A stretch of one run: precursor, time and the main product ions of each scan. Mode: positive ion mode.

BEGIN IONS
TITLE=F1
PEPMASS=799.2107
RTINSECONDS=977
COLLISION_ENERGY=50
431.244 538
441.195 585
467.181 652
553.307 629
654.366 999
698.025 605
767.447 799
END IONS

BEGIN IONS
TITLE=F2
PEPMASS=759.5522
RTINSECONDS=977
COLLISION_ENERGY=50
483.669 566
654.347 978
756.406 999
END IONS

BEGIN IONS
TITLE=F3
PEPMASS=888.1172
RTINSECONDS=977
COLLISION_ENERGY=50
110.071 999
120.081 448
129.103 402
624.520 136
END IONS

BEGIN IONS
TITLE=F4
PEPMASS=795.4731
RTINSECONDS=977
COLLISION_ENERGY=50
84.081 904
86.096 492
110.072 999
120.082 430
129.102 622
179.120 361
621.666 324
793.920 352
END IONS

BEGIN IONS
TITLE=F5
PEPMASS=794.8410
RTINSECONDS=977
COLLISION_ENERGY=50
110.071 999
279.837 527
369.444 574
392.865 553
407.401 597
534.050 604
END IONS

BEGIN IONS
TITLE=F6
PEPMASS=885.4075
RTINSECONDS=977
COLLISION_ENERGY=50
573.729 879
665.534 865
737.387 999
END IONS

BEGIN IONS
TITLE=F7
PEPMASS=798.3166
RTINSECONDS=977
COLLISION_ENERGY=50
654.352 999
END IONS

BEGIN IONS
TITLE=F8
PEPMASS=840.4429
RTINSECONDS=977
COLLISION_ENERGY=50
524.249 549
607.363 483
633.120 429
654.362 999
767.441 881
772.424 683
834.143 520
END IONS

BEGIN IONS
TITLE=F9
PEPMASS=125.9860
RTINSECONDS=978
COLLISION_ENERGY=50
45.463 347
57.661 349
66.121 330
83.857 377
84.615 351
84.960 436
86.813 386
104.471 351
108.045 999
END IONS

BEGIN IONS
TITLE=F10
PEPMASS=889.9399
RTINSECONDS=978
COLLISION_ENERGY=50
467.186 278
484.280 237
513.255 301
546.254 241
553.307 492
626.340 256
637.325 293
654.360 894
655.368 242
726.388 280
749.440 279
767.444 999
795.412 280
820.482 436
866.505 493
END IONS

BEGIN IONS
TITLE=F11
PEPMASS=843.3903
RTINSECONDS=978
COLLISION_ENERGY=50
405.223 434
445.213 611
466.280 475
525.529 500
553.307 556
654.363 999
655.371 451
749.439 491
767.442 890
820.491 726
END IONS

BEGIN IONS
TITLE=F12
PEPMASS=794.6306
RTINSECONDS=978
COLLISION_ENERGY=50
84.081 570
86.096 858
87.912 402
110.072 999
129.101 424
192.101 364
304.947 386
END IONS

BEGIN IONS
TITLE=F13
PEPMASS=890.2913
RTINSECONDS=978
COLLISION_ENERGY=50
412.219 251
441.193 221
466.280 218
467.188 263
524.246 280
538.227 217
553.308 363
637.320 238
654.355 999
655.362 254
693.388 308
749.441 271
767.439 853
768.445 332
772.926 255
813.421 311
820.485 323
866.511 315
END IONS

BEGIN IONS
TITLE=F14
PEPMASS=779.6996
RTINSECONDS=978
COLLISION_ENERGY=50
509.087 999
END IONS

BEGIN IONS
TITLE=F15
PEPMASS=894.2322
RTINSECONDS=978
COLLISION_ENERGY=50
513.253 458
654.357 999
767.453 957
END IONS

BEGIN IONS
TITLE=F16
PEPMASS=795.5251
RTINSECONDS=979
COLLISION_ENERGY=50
84.081 697
93.045 368
110.071 999
122.897 328
158.007 289
161.177 320
162.141 370
285.068 380
END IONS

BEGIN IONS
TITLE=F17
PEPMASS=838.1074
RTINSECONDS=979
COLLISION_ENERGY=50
110.071 999
135.898 260
176.075 248
248.749 275
347.656 230
364.410 275
385.034 255
586.678 324
END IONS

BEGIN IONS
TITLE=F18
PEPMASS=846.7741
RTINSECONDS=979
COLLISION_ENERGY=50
846.726 999
922.767 839
1106.318 964
3564.685 990
END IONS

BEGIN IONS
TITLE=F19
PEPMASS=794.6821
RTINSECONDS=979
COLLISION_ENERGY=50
110.071 999
162.087 461
211.910 426
254.984 474
345.383 443
359.368 520
617.633 471
END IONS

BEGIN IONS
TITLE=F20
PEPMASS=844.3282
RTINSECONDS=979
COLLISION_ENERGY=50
524.242 817
637.323 909
654.362 814
767.448 994
772.416 991
842.060 999
END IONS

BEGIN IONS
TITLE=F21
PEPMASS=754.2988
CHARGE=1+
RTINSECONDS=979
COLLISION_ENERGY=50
138.818 783
272.738 774
430.170 923
609.179 875
628.967 999
END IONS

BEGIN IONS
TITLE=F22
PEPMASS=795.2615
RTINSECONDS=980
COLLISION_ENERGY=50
84.081 507
110.072 999
226.900 351
395.091 327
471.282 336
613.288 363
END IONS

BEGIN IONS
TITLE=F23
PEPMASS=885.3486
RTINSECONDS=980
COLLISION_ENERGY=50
495.386 999
END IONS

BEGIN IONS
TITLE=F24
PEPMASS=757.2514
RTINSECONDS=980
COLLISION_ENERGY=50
454.247 193
467.189 456
538.225 312
553.308 424
637.340 259
637.850 205
654.355 999
655.369 212
688.387 209
693.883 240
END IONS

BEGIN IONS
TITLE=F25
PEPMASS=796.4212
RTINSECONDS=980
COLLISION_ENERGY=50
497.225 407
547.879 415
654.366 811
701.382 527
767.444 999
772.424 629
772.935 432
END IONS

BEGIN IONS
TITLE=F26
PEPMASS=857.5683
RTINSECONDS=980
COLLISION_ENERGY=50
723.889 999
END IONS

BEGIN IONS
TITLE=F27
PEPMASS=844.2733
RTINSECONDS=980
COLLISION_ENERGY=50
420.529 324
446.213 326
467.186 435
524.264 355
654.360 999
655.356 461
670.358 351
766.395 356
767.437 697
END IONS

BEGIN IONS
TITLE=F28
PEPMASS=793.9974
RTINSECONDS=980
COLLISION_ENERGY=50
748.239 999
END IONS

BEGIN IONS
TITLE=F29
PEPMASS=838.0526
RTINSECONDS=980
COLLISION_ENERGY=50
110.071 999
120.081 630
129.102 539
137.827 397
END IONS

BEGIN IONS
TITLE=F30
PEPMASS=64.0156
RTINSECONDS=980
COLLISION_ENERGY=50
40.223 857
40.648 896
40.726 912
40.849 793
41.499 920
41.863 813
42.501 861
43.178 789
43.278 746
44.050 802
44.089 999
46.246 793
46.772 929
48.518 860
49.704 782
57.969 769
60.085 846
62.068 776
END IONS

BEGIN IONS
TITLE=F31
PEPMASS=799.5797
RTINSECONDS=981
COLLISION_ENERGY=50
400.161 320
467.192 444
654.360 872
693.374 375
720.948 334
752.415 418
767.445 999
END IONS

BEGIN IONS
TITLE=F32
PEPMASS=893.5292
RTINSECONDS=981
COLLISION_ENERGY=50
467.191 414
538.227 383
637.333 328
654.359 613
767.448 999
768.440 402
813.769 383
820.466 346
END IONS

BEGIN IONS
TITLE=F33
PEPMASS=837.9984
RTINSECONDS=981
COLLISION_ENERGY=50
110.072 999
120.081 490
129.102 389
173.786 372
231.145 321
298.959 346
330.038 441
END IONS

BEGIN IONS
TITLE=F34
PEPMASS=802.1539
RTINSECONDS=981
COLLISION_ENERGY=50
508.270 999
594.619 943
767.443 815
END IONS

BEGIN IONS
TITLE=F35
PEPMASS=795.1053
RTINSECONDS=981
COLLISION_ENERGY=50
84.080 773
110.071 999
228.429 873
451.598 822
741.886 875
END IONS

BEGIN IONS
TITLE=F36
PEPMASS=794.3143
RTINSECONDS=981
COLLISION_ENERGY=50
84.081 691
110.072 999
120.081 441
151.030 372
END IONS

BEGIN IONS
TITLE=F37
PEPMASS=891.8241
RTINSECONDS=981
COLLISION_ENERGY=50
654.357 999
673.515 394
767.448 653
768.431 427
886.011 375
END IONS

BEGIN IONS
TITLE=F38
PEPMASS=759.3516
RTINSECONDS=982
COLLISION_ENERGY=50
674.883 737
710.381 670
750.178 999
END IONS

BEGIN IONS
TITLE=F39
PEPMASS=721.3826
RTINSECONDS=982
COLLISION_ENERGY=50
591.344 950
681.373 760
688.616 907
705.517 999
719.779 897
END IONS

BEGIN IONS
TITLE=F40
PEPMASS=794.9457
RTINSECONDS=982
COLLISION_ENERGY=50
84.081 536
86.097 653
110.072 999
120.081 737
283.032 426
497.106 429
END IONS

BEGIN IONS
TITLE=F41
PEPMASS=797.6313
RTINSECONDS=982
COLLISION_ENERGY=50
400.166 231
466.275 206
467.189 315
524.248 172
538.229 174
553.313 377
554.296 343
566.306 189
637.329 237
654.360 999
693.378 336
708.357 221
736.425 176
749.437 235
767.442 678
768.442 378
772.427 188
772.926 262
END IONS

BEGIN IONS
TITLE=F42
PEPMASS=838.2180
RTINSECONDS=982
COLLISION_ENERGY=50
89.104 270
110.071 999
120.081 541
129.102 451
482.039 259
626.455 331
END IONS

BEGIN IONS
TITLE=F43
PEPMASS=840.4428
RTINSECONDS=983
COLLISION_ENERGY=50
524.242 331
538.232 435
553.309 388
621.870 383
636.843 392
637.334 477
654.360 752
688.409 385
693.383 573
728.903 506
749.447 435
750.439 453
767.446 999
772.416 429
803.446 393
820.487 539
837.495 446
END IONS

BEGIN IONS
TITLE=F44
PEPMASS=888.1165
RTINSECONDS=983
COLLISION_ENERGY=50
470.947 999
549.298 711
END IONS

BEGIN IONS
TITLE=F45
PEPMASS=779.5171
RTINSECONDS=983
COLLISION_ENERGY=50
661.415 999
END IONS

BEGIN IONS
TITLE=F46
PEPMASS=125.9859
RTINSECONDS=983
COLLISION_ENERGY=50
49.008 371
91.949 353
108.044 999
END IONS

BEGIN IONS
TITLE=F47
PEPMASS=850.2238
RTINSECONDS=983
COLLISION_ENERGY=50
553.305 813
654.358 841
767.450 999
END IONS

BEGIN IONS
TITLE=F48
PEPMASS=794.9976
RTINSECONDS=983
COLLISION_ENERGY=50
410.877 684
513.295 812
516.207 998
586.642 925
612.784 999
652.310 888
760.367 794
771.141 912
777.522 966
END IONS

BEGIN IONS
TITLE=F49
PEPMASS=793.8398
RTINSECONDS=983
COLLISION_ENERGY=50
84.080 998
110.072 999
120.081 722
124.964 672
128.990 583
575.261 643
END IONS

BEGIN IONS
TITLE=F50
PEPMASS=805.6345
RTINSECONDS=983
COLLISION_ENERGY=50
805.585 999
1065.256 815
1328.709 814
2128.886 806
END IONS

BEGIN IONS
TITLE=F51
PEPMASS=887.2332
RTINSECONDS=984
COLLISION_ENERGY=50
894.491 888
1119.028 996
3163.232 999
END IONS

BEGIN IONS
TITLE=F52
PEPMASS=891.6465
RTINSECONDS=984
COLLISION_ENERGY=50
400.164 403
455.262 259
467.191 380
593.328 323
654.361 999
655.357 511
767.449 788
768.439 405
END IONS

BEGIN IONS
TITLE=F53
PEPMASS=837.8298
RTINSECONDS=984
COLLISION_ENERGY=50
110.071 999
251.983 261
294.886 250
305.849 260
405.039 290
END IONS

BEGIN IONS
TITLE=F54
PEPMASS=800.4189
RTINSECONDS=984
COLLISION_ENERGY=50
404.931 913
665.397 999
END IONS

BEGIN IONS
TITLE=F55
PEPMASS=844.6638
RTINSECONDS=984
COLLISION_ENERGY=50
654.352 999
767.452 977
END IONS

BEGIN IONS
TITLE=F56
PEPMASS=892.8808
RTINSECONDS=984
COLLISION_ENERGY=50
400.166 707
466.279 499
538.232 550
553.302 790
582.845 507
654.358 999
726.383 655
767.431 959
END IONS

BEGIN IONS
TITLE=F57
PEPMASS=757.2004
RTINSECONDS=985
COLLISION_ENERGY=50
467.188 332
479.271 254
484.289 230
538.227 370
542.308 202
553.311 244
554.275 260
603.578 211
607.366 226
630.664 341
637.329 359
654.359 999
655.360 317
693.381 266
END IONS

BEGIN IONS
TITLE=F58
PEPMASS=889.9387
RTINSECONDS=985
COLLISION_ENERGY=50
400.160 291
423.189 271
445.211 279
484.286 302
497.214 290
546.262 286
550.309 266
654.362 999
682.378 253
708.377 341
749.447 419
750.447 284
767.442 845
772.428 392
820.475 412
828.448 267
866.505 609
871.019 340
END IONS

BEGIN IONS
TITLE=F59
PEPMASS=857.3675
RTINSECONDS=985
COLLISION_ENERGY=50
438.416 723
725.934 999
789.966 903
END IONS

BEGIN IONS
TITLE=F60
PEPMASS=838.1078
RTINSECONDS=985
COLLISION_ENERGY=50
110.071 999
129.103 501
136.076 318
548.731 366
789.681 353
END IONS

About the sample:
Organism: Homo sapiens (uninfected)
Instrument: Thermo Orbitrap Exploris 240
Sample: time: 8 h; health: uninfected; material: red blood cells; dose: 41 µM; chromatography: HILIC; Atlantis Premier BEH Z-HILIC (100 x 2.1mm, 1.7um)
Study: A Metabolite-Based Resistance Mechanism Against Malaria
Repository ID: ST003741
